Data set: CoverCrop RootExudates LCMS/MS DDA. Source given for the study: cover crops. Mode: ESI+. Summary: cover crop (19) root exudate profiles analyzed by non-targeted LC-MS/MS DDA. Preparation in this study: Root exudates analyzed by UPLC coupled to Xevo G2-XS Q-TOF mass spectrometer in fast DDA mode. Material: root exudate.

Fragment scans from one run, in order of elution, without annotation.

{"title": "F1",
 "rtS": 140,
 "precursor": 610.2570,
 "data": [[214.143, 100], [558.939, 81], [115.040, 61], [478.215, 54], [211.065, 51], [594.175, 49], [475.147, 44], [365.964, 43], [342.067, 42], [214.152, 41], [262.167, 41], [145.101, 39], [120.081, 36], [195.121, 35], [250.011, 33], [289.050, 33], [453.022, 32], [514.119, 32]]}

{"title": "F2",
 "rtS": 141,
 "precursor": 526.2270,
 "data": [[244.155, 100], [508.241, 36], [262.168, 28], [245.166, 22], [214.145, 12], [226.147, 10], [376.201, 10], [365.141, 9], [245.150, 8], [226.136, 8], [352.186, 7], [367.166, 7], [472.210, 7], [346.186, 7], [178.119, 6], [337.846, 6], [508.180, 6], [509.160, 6]]}

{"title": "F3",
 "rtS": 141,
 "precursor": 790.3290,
 "data": [[790.334, 100], [772.331, 51], [773.333, 21], [472.333, 8], [322.119, 6], [569.154, 6], [702.304, 4], [610.346, 4], [497.243, 4], [135.088, 3], [364.186, 3], [440.097, 3], [622.577, 3], [132.067, 3], [264.148, 3], [496.228, 3], [641.183, 3], [296.129, 3]]}

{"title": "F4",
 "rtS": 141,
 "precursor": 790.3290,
 "data": [[790.337, 100], [772.342, 45], [772.309, 37], [773.331, 16], [232.154, 13], [150.084, 6], [593.688, 5], [647.061, 5], [728.322, 4], [214.135, 4], [361.103, 4], [638.168, 4], [155.032, 4], [207.115, 3], [246.133, 3], [443.157, 3], [775.507, 3], [378.028, 3]]}

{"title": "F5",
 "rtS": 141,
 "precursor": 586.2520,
 "data": [[568.260, 100], [244.154, 68], [569.269, 19], [226.143, 9], [245.159, 6], [262.165, 5], [550.250, 2], [406.211, 2], [228.166, 2]]}

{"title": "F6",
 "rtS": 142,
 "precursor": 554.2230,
 "data": [[536.238, 100], [214.146, 96], [232.160, 37], [537.256, 29], [510.275, 20], [233.164, 16], [474.298, 15], [196.136, 14], [232.147, 13], [390.171, 13], [215.145, 13], [537.231, 12], [149.048, 11], [307.153, 11], [389.237, 10], [437.212, 9], [244.153, 9], [150.091, 9]]}

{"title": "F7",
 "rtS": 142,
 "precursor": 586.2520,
 "data": [[568.259, 100], [244.155, 74], [569.264, 21], [226.146, 14], [262.165, 3], [245.164, 3], [245.151, 3], [406.216, 3], [228.161, 1], [145.050, 1], [532.234, 1]]}

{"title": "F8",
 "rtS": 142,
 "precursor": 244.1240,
 "data": [[144.064, 100], [144.073, 59], [145.062, 41], [126.053, 40], [98.059, 39], [227.146, 36], [109.035, 36], [226.141, 36], [85.028, 35], [98.066, 33], [83.084, 24], [112.112, 23], [84.053, 21], [127.036, 20], [163.080, 17], [55.059, 16], [163.018, 15], [142.123, 15]]}

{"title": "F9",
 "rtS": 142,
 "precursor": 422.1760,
 "data": [[244.155, 100], [257.104, 27], [173.991, 22], [404.195, 21], [228.102, 20], [262.123, 16], [319.140, 15], [245.156, 15], [241.124, 13], [243.131, 13], [228.159, 11], [191.128, 10], [338.165, 10], [244.077, 10], [422.181, 10], [81.034, 9], [228.170, 9], [276.146, 9]]}

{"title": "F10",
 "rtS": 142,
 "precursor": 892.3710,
 "data": [[892.368, 100], [874.355, 15], [346.189, 6], [875.367, 5], [760.335, 5], [875.402, 4], [629.046, 4], [163.071, 4], [214.147, 4], [232.158, 3], [742.330, 3], [605.551, 2], [606.683, 2], [569.275, 2], [722.693, 2], [875.339, 2], [876.329, 2], [490.211, 2]]}

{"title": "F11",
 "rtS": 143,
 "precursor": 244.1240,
 "data": [[144.064, 100], [126.055, 70], [98.061, 65], [127.047, 41], [226.154, 39], [112.113, 38], [145.057, 32], [145.066, 26], [108.052, 23], [83.084, 23], [163.075, 20], [81.036, 19], [86.065, 19], [185.085, 19], [168.111, 18], [98.068, 16], [96.049, 16], [127.036, 16]]}

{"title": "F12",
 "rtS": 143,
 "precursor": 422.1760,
 "data": [[244.154, 100], [404.194, 67], [244.165, 45], [258.133, 29], [405.199, 28], [260.156, 16], [272.096, 16], [276.154, 15], [242.147, 15], [296.147, 15], [405.294, 14], [246.166, 13], [263.181, 13], [132.969, 12], [126.057, 12], [279.135, 12], [386.194, 12], [160.057, 12]]}

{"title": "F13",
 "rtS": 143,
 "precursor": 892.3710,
 "data": [[892.365, 100], [874.372, 16], [874.343, 8], [875.376, 6], [346.192, 4], [715.565, 4], [610.257, 3], [726.119, 3], [733.196, 3], [214.144, 3], [856.352, 3], [618.119, 3], [590.157, 3], [359.055, 3], [751.128, 3], [835.950, 2], [807.541, 2], [650.165, 2]]}

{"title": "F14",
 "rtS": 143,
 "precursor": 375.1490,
 "data": [[213.125, 100], [244.147, 24], [244.158, 23], [143.121, 19], [177.104, 19], [123.091, 17], [226.130, 16], [171.027, 14], [136.072, 13], [86.098, 12], [87.052, 12], [254.073, 12], [72.082, 11], [263.106, 11], [121.082, 11], [115.038, 11], [135.095, 11], [240.037, 11]]}

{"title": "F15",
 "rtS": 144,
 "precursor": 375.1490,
 "data": [[213.126, 100], [244.151, 41], [195.120, 32], [230.043, 21], [274.084, 18], [214.130, 16], [86.098, 13], [319.128, 12], [177.100, 12], [224.113, 11], [242.149, 11], [245.162, 11], [256.138, 10], [223.086, 9], [169.103, 9], [185.961, 9], [144.088, 9], [108.084, 9]]}

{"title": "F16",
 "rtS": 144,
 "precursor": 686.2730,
 "data": [[668.278, 100], [232.156, 28], [669.269, 17], [669.307, 8], [214.143, 8], [489.250, 7], [669.119, 7], [669.149, 7], [214.132, 5], [265.157, 4], [375.175, 4], [447.537, 4], [214.155, 4], [669.195, 4], [470.219, 4], [453.073, 4], [208.132, 3], [387.068, 3]]}

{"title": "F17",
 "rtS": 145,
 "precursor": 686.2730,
 "data": [[668.279, 100], [686.276, 55], [232.155, 28], [669.267, 17], [214.147, 16], [214.138, 15], [214.159, 12], [255.048, 12], [440.171, 10], [243.128, 10], [541.707, 10], [669.299, 10], [282.143, 9], [233.157, 7], [626.038, 7], [346.189, 6], [427.127, 6], [197.058, 6]]}

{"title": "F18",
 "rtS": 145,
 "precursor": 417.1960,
 "data": [[173.096, 100], [255.175, 73], [137.076, 18], [155.085, 17], [154.969, 17], [170.042, 16], [127.085, 13], [297.180, 13], [178.136, 11], [215.028, 11], [351.202, 11], [273.091, 10], [125.082, 9], [337.169, 9], [378.040, 9], [211.980, 8], [215.149, 8], [285.100, 8]]}

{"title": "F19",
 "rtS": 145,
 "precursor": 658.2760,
 "data": [[640.279, 100], [641.293, 60], [214.142, 35], [244.152, 30], [232.152, 21], [214.158, 15], [230.156, 15], [352.032, 12], [440.993, 12], [618.628, 12], [359.080, 11], [425.074, 11], [645.731, 10], [412.175, 9], [512.071, 9], [214.131, 9], [223.071, 8], [324.940, 8]]}

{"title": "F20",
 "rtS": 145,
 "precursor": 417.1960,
 "data": [[255.175, 100], [173.091, 42], [86.096, 17], [210.157, 17], [130.060, 15], [173.100, 14], [155.087, 14], [401.200, 13], [169.085, 12], [181.023, 12], [327.160, 11], [373.202, 11], [200.108, 10], [249.125, 10], [239.072, 9], [130.074, 9], [226.151, 9], [361.192, 8]]}

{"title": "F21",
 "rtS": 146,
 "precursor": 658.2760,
 "data": [[640.287, 100], [346.191, 33], [214.145, 24], [138.057, 17], [244.162, 12], [226.153, 11], [72.049, 10], [368.184, 9], [478.219, 9], [104.119, 8], [232.153, 8], [228.159, 8], [641.290, 7], [641.266, 7], [622.274, 6], [61.030, 6], [401.182, 6], [497.105, 6]]}

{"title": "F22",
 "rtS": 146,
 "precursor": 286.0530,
 "data": [[240.072, 100], [240.085, 75], [222.075, 37], [222.064, 30], [241.086, 19], [142.127, 18], [167.092, 10], [84.084, 10], [213.057, 9], [116.073, 9], [84.053, 8], [187.877, 7], [223.066, 7], [122.098, 7], [223.045, 7], [204.054, 7], [180.142, 7], [124.100, 6]]}

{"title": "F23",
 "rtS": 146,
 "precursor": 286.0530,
 "data": [[240.078, 100], [222.066, 35], [241.084, 15], [222.077, 9], [213.065, 8], [173.092, 3], [140.065, 3], [158.079, 3], [269.148, 3], [67.060, 3], [198.088, 3], [159.095, 3], [231.071, 3], [117.007, 3], [121.082, 3], [246.016, 3], [205.056, 2], [126.057, 2]]}

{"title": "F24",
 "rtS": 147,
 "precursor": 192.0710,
 "data": [[130.030, 100], [147.086, 14], [102.033, 14], [132.079, 12], [121.093, 11], [174.091, 10], [146.095, 10], [159.061, 9], [131.073, 9], [131.055, 8], [91.053, 8], [132.067, 7], [175.089, 7], [94.071, 7], [134.069, 6], [80.052, 6], [137.061, 6], [93.057, 5]]}

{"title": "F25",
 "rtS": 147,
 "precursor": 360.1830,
 "data": [[172.099, 100], [154.086, 58], [185.164, 30], [86.096, 28], [154.096, 19], [87.100, 18], [148.058, 15], [207.132, 15], [173.096, 13], [342.162, 13], [225.061, 12], [180.066, 11], [171.114, 10], [126.095, 9], [232.046, 9], [317.186, 8], [148.064, 8], [226.050, 7]]}

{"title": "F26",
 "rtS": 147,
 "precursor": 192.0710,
 "data": [[130.028, 100], [102.034, 25], [175.097, 17], [102.040, 11], [175.085, 11], [92.047, 10], [149.025, 10], [110.062, 9], [91.056, 8], [102.029, 7], [128.069, 7], [132.044, 7], [147.101, 7], [92.054, 6], [103.057, 6], [132.074, 6], [95.061, 6], [159.081, 5]]}

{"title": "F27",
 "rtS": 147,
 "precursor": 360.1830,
 "data": [[172.099, 100], [154.094, 63], [185.165, 42], [154.084, 38], [86.103, 28], [303.101, 25], [72.086, 22], [86.097, 18], [130.052, 15], [342.149, 14], [155.095, 14], [180.040, 11], [84.084, 11], [148.060, 11], [279.075, 11], [253.066, 10], [343.169, 10], [173.112, 9]]}

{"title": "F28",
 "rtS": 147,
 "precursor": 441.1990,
 "data": [[197.094, 100], [235.119, 17], [273.134, 14], [137.074, 11], [441.197, 8], [108.062, 8], [97.030, 7], [406.178, 7], [189.047, 6], [357.139, 5], [126.074, 5], [118.067, 4], [183.087, 4], [378.163, 4], [148.074, 4], [182.078, 4], [184.088, 4], [289.090, 4]]}

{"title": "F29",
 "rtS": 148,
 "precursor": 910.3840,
 "data": [[910.378, 100], [892.381, 12], [892.348, 7], [893.356, 7], [893.388, 5], [244.156, 4], [262.170, 3], [697.182, 2], [226.147, 1], [407.205, 1], [440.939, 1], [749.807, 1], [740.228, 1], [893.227, 1], [692.265, 1], [676.382, 1], [838.834, 1], [324.121, 1]]}

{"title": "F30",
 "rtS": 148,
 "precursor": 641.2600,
 "data": [[366.142, 100], [276.142, 48], [479.224, 48], [168.063, 47], [461.220, 47], [258.135, 46], [624.254, 41], [186.078, 37], [138.060, 35], [277.144, 35], [623.259, 34], [276.153, 31], [138.052, 30], [215.148, 28], [204.086, 26], [368.092, 24], [222.109, 22], [168.073, 22]]}

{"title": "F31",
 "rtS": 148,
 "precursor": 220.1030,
 "data": [[138.055, 100], [120.082, 18], [128.065, 14], [133.097, 14], [202.049, 13], [92.058, 13], [106.075, 11], [132.073, 11], [160.018, 11], [93.057, 10], [158.061, 10], [177.107, 10], [131.067, 9], [174.103, 9], [185.061, 8], [202.127, 8], [121.071, 7], [202.022, 7]]}

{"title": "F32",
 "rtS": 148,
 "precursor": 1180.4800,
 "data": [[856.267, 100], [706.109, 52], [890.164, 48], [922.626, 48], [1051.892, 48], [1002.219, 46], [208.136, 40], [1135.358, 40], [244.158, 37], [860.105, 37], [863.210, 37], [1030.712, 37], [262.159, 35], [287.076, 35], [962.410, 35], [1037.781, 35], [1158.503, 35]]}

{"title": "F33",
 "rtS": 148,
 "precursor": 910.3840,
 "data": [[910.378, 100], [892.367, 21], [893.370, 11], [244.159, 4], [262.161, 3], [406.216, 2], [894.370, 2], [875.394, 1], [612.029, 1], [605.501, 1], [273.131, 1], [245.157, 1], [326.119, 1], [666.761, 1], [566.176, 1], [806.777, 1], [893.281, 1], [325.111, 1]]}

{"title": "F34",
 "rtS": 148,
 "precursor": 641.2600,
 "data": [[276.146, 100], [479.226, 72], [366.141, 52], [623.266, 46], [560.546, 37], [204.085, 27], [461.215, 26], [258.142, 26], [469.172, 22], [138.053, 21], [204.098, 19], [605.245, 19], [168.061, 19], [480.223, 17], [259.139, 17], [223.116, 17], [624.246, 15], [276.164, 14]]}

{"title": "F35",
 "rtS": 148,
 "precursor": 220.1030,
 "data": [[138.054, 100], [150.083, 11], [179.126, 11], [120.044, 10], [98.098, 8], [139.061, 7], [109.080, 7], [154.055, 6], [139.091, 6], [120.052, 6], [145.090, 6], [92.058, 6], [146.059, 6], [110.069, 5], [83.089, 5], [119.063, 5], [85.062, 5], [105.069, 5]]}

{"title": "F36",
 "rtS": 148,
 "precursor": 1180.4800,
 "data": [[1020.491, 100], [507.231, 96], [987.712, 82], [697.201, 63], [911.233, 53], [1068.715, 53], [1140.728, 53], [1162.456, 53], [1021.879, 51], [411.117, 45], [178.122, 43], [737.348, 41], [880.232, 41], [1119.058, 41], [262.164, 37], [604.208, 37], [874.522, 37], [895.513, 37]]}

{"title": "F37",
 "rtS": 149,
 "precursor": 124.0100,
 "data": [[78.035, 100], [80.049, 93], [96.046, 25], [107.077, 5], [53.038, 3], [81.054, 3], [53.989, 3], [79.042, 3], [81.047, 3]]}

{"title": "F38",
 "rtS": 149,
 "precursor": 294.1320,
 "data": [[148.052, 100], [148.044, 54], [147.043, 39], [100.111, 29], [120.082, 26], [149.023, 26], [83.086, 24], [139.091, 19], [149.029, 19], [166.125, 19], [147.124, 13], [258.152, 13], [103.061, 12], [231.866, 11], [276.137, 11], [178.127, 11], [106.125, 10], [134.020, 9]]}

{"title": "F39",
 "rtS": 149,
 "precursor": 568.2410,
 "data": [[550.253, 100], [244.153, 43], [244.162, 40], [406.205, 29], [390.025, 24], [515.617, 23], [551.262, 23], [185.101, 20], [420.171, 20], [178.122, 17], [459.673, 17], [228.164, 16], [304.182, 15], [395.039, 15], [245.154, 14], [226.148, 14], [262.176, 13], [262.164, 12]]}

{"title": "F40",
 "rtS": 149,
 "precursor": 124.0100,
 "data": [[78.036, 100], [80.049, 69], [51.026, 7], [81.052, 5], [109.076, 5], [94.033, 5], [77.039, 4], [95.068, 3], [53.037, 3], [107.082, 3], [122.021, 3], [106.029, 3], [94.028, 3], [83.061, 2], [51.020, 2]]}

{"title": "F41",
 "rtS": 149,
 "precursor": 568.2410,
 "data": [[550.246, 100], [244.152, 51], [551.250, 32], [550.265, 27], [244.164, 24], [178.120, 20], [404.190, 19], [370.201, 15], [214.149, 14], [226.142, 14], [367.109, 13], [406.208, 13], [159.099, 11], [164.113, 11], [108.080, 11], [242.142, 10], [359.158, 10], [451.082, 10]]}

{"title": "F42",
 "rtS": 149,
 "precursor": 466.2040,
 "data": [[244.157, 100], [449.212, 68], [448.229, 66], [448.208, 48], [187.061, 38], [244.147, 33], [449.239, 26], [276.147, 22], [258.134, 21], [448.247, 21], [127.037, 19], [466.198, 17], [120.081, 16], [173.099, 15], [230.152, 15], [226.146, 14], [245.159, 13], [109.025, 13]]}

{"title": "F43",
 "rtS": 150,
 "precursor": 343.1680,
 "data": [[196.061, 100], [116.070, 55], [86.097, 36], [211.112, 28], [110.075, 25], [164.082, 23], [183.121, 22], [98.065, 22], [213.080, 21], [195.078, 20], [141.103, 20], [211.126, 19], [171.074, 19], [116.075, 18], [244.046, 16], [183.112, 15], [143.051, 15], [242.102, 13]]}

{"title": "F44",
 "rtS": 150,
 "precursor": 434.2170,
 "data": [[172.096, 100], [263.160, 59], [172.104, 35], [154.081, 23], [214.150, 14], [173.098, 12], [228.041, 10], [305.126, 10], [377.119, 9], [177.093, 9], [153.108, 8], [229.064, 8], [261.006, 8], [298.797, 7], [297.066, 7], [306.058, 7], [264.159, 6], [358.088, 6]]}

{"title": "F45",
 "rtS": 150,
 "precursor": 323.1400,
 "data": [[177.054, 100], [190.053, 55], [145.029, 37], [177.066, 35], [163.044, 25], [261.130, 18], [305.136, 17], [177.106, 14], [242.102, 13], [162.095, 12], [190.044, 12], [188.108, 11], [191.054, 11], [134.067, 11], [169.979, 10], [178.059, 9], [206.049, 9], [117.035, 9]]}

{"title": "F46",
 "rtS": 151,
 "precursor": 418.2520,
 "data": [[130.066, 100], [258.184, 17], [114.094, 15], [241.160, 14], [348.086, 14], [133.054, 12], [250.085, 12], [130.095, 12], [226.047, 11], [223.966, 10], [224.132, 10], [280.161, 9], [205.108, 9], [332.991, 9], [158.066, 9], [241.150, 8], [195.084, 7], [126.065, 7]]}

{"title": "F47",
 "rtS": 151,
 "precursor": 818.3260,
 "data": [[818.335, 100], [800.316, 33], [214.147, 10], [232.172, 7], [364.197, 7], [800.347, 6], [346.997, 6], [773.078, 6], [801.321, 6], [274.172, 5], [546.050, 5], [807.170, 5], [672.035, 5], [71.013, 4], [555.802, 4], [496.244, 4], [462.175, 4], [727.729, 4]]}

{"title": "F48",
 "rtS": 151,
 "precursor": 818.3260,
 "data": [[818.335, 100], [800.323, 61], [782.103, 8], [801.329, 8], [132.064, 7], [372.175, 6], [475.121, 6], [774.391, 6], [759.686, 5], [173.048, 5], [724.220, 5], [783.437, 5], [163.060, 5], [608.207, 5], [686.291, 5], [97.029, 4], [316.192, 4], [742.219, 4]]}

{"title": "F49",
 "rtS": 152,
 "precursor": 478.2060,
 "data": [[214.144, 100], [244.153, 17], [251.056, 11], [132.066, 10], [215.154, 8], [169.040, 8], [244.160, 7], [141.107, 6], [298.078, 6], [430.129, 6], [178.124, 5], [193.011, 5], [373.077, 5], [415.038, 5], [149.056, 5], [374.030, 5], [283.078, 4], [115.097, 4]]}

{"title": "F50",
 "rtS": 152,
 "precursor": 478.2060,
 "data": [[214.144, 100], [214.151, 38], [215.147, 32], [346.185, 24], [217.112, 16], [272.184, 13], [217.048, 12], [276.160, 12], [407.199, 11], [417.145, 10], [238.090, 10], [73.031, 9], [121.021, 9], [381.185, 9], [460.242, 8], [131.130, 8], [365.163, 8], [418.240, 8]]}

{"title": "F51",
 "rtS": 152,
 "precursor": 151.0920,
 "data": [[109.078, 100], [110.090, 41], [110.082, 15], [97.080, 15], [121.065, 12], [123.090, 9], [124.082, 9], [94.059, 9], [110.065, 9], [136.097, 9], [137.087, 9], [68.980, 8], [122.085, 8], [134.058, 7], [92.055, 7], [122.079, 6], [68.986, 5], [69.994, 5]]}

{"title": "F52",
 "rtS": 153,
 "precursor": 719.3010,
 "data": [[719.300, 100], [302.141, 62], [262.149, 29], [262.137, 25], [302.127, 16], [391.180, 13], [534.243, 11], [535.249, 11], [389.144, 10], [451.069, 10], [701.287, 9], [329.131, 9], [210.057, 8], [283.119, 8], [530.119, 7], [333.086, 7], [173.092, 7], [504.032, 7]]}

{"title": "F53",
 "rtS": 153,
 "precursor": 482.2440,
 "data": [[206.119, 100], [124.040, 23], [277.164, 11], [385.178, 9], [207.118, 8], [173.094, 7], [260.136, 7], [261.993, 6], [147.048, 6], [158.157, 5], [249.083, 5], [278.173, 4], [321.100, 4], [321.121, 4], [323.157, 4], [439.231, 4], [246.960, 3], [232.090, 3]]}

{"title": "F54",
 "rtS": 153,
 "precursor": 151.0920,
 "data": [[109.076, 100], [110.082, 63], [136.104, 24], [108.080, 16], [123.094, 15], [121.084, 11], [94.071, 11], [110.091, 11], [58.065, 9], [137.084, 7], [108.976, 7], [123.056, 7], [77.033, 6], [106.070, 6], [95.075, 6], [123.078, 6], [106.043, 6], [91.060, 5]]}

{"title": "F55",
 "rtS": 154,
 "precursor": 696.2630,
 "data": [[696.271, 100], [214.146, 39], [605.755, 10], [346.193, 8], [97.029, 5], [178.124, 5], [472.064, 5], [243.034, 4], [175.078, 4], [256.160, 4], [369.043, 4], [157.056, 4], [657.190, 4], [312.081, 3], [175.063, 3], [614.124, 3], [143.069, 3], [244.148, 3]]}

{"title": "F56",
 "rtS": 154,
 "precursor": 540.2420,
 "data": [[228.162, 100], [522.258, 88], [210.149, 51], [360.202, 33], [540.247, 17], [505.232, 16], [246.167, 15], [211.157, 14], [522.216, 13], [317.063, 13], [228.139, 13], [270.090, 12], [354.148, 11], [133.049, 8], [385.012, 8], [232.059, 8], [235.058, 8], [273.133, 8]]}

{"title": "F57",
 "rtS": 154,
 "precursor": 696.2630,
 "data": [[214.144, 100], [292.119, 40], [549.166, 39], [520.239, 33], [115.043, 29], [188.967, 23], [498.570, 21], [157.056, 20], [414.134, 19], [373.151, 18], [217.071, 17], [447.081, 17], [659.383, 16], [157.048, 15], [694.406, 15], [504.200, 14], [134.976, 14], [215.140, 14]]}

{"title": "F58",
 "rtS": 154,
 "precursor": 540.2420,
 "data": [[228.161, 100], [522.255, 96], [210.148, 41], [210.158, 39], [228.171, 23], [366.023, 21], [229.163, 18], [523.262, 17], [540.234, 17], [522.224, 16], [391.134, 13], [172.106, 13], [246.165, 11], [128.071, 11], [192.139, 11], [349.052, 10], [225.142, 9], [229.150, 9]]}

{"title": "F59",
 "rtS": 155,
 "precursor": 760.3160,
 "data": [[742.314, 100], [232.155, 32], [214.144, 21], [232.168, 15], [129.052, 8], [346.188, 8], [743.332, 8], [364.196, 7], [743.297, 7], [495.115, 6], [400.207, 5], [747.419, 4], [246.149, 4], [573.704, 4], [260.147, 4], [286.169, 4], [468.069, 4], [699.243, 4]]}

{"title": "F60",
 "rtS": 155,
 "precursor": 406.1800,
 "data": [[178.123, 100], [162.084, 59], [244.157, 59], [388.206, 50], [242.141, 45], [370.183, 39], [226.141, 37], [132.103, 34], [184.074, 25], [269.130, 23], [310.186, 23], [371.186, 22], [370.171, 19], [389.191, 19], [252.060, 18], [129.102, 17], [196.138, 17], [245.050, 17]]}

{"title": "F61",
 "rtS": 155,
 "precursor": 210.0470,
 "data": [[121.064, 100], [91.053, 55], [103.053, 41], [146.071, 18], [121.072, 17], [124.078, 13], [135.080, 13], [92.049, 11], [138.069, 10], [179.118, 10], [108.004, 10], [165.078, 9], [124.039, 9], [109.080, 8], [150.033, 8], [83.061, 7], [104.048, 7], [151.083, 7]]}

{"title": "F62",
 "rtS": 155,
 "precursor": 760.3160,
 "data": [[760.324, 100], [742.314, 89], [743.314, 24], [232.168, 13], [214.141, 12], [214.150, 11], [743.339, 11], [610.269, 6], [327.045, 6], [97.027, 6], [232.154, 6], [391.133, 6], [126.059, 5], [359.101, 5], [686.179, 5], [229.058, 4], [706.320, 4], [541.089, 4]]}

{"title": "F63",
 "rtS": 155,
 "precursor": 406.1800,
 "data": [[178.119, 100], [171.084, 92], [242.141, 89], [244.156, 89], [162.072, 87], [344.084, 50], [388.196, 45], [149.032, 41], [220.031, 39], [303.135, 37], [136.082, 34], [110.981, 33], [123.023, 32], [128.152, 32], [253.125, 32], [239.130, 31], [172.097, 30], [256.150, 30]]}

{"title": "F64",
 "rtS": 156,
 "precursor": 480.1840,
 "data": [[244.156, 100], [462.194, 30], [226.146, 23], [245.163, 12], [138.060, 11], [232.145, 8], [265.159, 8], [335.127, 8], [444.195, 7], [127.042, 7], [262.167, 6], [303.136, 6], [173.051, 6], [330.154, 6], [409.207, 5], [139.080, 5], [127.060, 4], [267.146, 4]]}

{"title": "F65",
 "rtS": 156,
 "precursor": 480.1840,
 "data": [[244.155, 100], [462.196, 19], [262.167, 12], [277.175, 11], [226.144, 10], [245.172, 9], [153.050, 9], [136.075, 8], [177.107, 8], [217.033, 8], [226.154, 7], [108.080, 7], [290.352, 7], [273.085, 7], [291.074, 7], [245.154, 7], [318.074, 7], [275.066, 6]]}

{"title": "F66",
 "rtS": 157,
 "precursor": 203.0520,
 "data": [[147.044, 100], [130.029, 51], [162.128, 35], [174.055, 32], [129.043, 26], [129.029, 24], [129.036, 24], [160.113, 19], [102.032, 18], [158.062, 18], [175.066, 16], [158.054, 15], [103.057, 15], [174.048, 14], [167.111, 14], [101.043, 11], [158.071, 10], [159.063, 10]]}

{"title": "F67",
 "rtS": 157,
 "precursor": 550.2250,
 "data": [[244.151, 100], [244.161, 79], [405.239, 48], [244.173, 47], [550.221, 46], [378.041, 46], [404.206, 43], [447.206, 35], [375.133, 33], [532.250, 30], [283.037, 28], [506.102, 28], [388.206, 27], [209.142, 26], [245.041, 25], [279.096, 25], [373.998, 24], [245.175, 23]]}

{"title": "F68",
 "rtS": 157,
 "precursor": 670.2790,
 "data": [[652.286, 100], [670.279, 74], [214.144, 37], [232.148, 28], [653.293, 27], [653.276, 23], [176.070, 22], [175.061, 21], [232.164, 21], [568.276, 15], [652.318, 14], [307.106, 14], [610.211, 14], [291.169, 13], [458.417, 13], [482.227, 12], [157.058, 12], [489.922, 11]]}

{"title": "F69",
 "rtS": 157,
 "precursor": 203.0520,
 "data": [[147.045, 100], [129.033, 44], [162.134, 35], [132.081, 29], [130.031, 26], [160.118, 23], [158.060, 21], [130.069, 18], [146.097, 18], [174.056, 16], [102.044, 13], [103.054, 12], [160.107, 12], [162.124, 11], [127.059, 10], [119.006, 10], [121.083, 8], [157.084, 8]]}

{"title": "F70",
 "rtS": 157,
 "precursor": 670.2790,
 "data": [[670.289, 100], [652.279, 77], [214.144, 45], [652.304, 42], [653.275, 36], [638.292, 25], [325.052, 22], [175.063, 20], [232.163, 20], [273.149, 16], [500.332, 16], [232.153, 15], [636.303, 13], [115.041, 13], [347.206, 12], [411.184, 10], [196.136, 10], [387.135, 9]]}

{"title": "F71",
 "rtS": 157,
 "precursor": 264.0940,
 "data": [[182.052, 100], [182.041, 97], [138.056, 51], [182.081, 43], [137.047, 40], [183.044, 34], [149.025, 29], [146.095, 26], [139.060, 23], [164.037, 19], [146.085, 18], [228.166, 18], [166.084, 16], [120.081, 15], [137.055, 15], [136.038, 15], [148.081, 15], [92.052, 14]]}

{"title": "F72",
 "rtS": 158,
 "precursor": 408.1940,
 "data": [[228.161, 100], [390.225, 14], [161.096, 11], [273.142, 9], [390.207, 8], [247.172, 8], [184.076, 8], [229.159, 8], [128.070, 7], [244.145, 6], [210.157, 6], [263.148, 6], [115.008, 6], [116.069, 6], [168.067, 6], [391.231, 6], [215.141, 5], [321.175, 5]]}

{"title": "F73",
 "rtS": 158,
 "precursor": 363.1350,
 "data": [[231.097, 100], [226.103, 96], [177.024, 88], [231.054, 81], [214.141, 81], [346.198, 69], [197.101, 65], [146.093, 62], [166.056, 62], [95.057, 58], [201.075, 58], [245.126, 58], [88.043, 57], [158.984, 55], [120.086, 50], [310.122, 49], [163.041, 45], [169.137, 45]]}

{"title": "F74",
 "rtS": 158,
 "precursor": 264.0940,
 "data": [[182.048, 100], [136.039, 13], [164.033, 12], [166.088, 11], [118.067, 11], [117.039, 10], [83.089, 9], [137.042, 9], [94.062, 7], [172.113, 6], [86.059, 6], [88.083, 6], [166.079, 5], [211.076, 5], [127.076, 5], [138.048, 5], [154.045, 5], [137.032, 5]]}
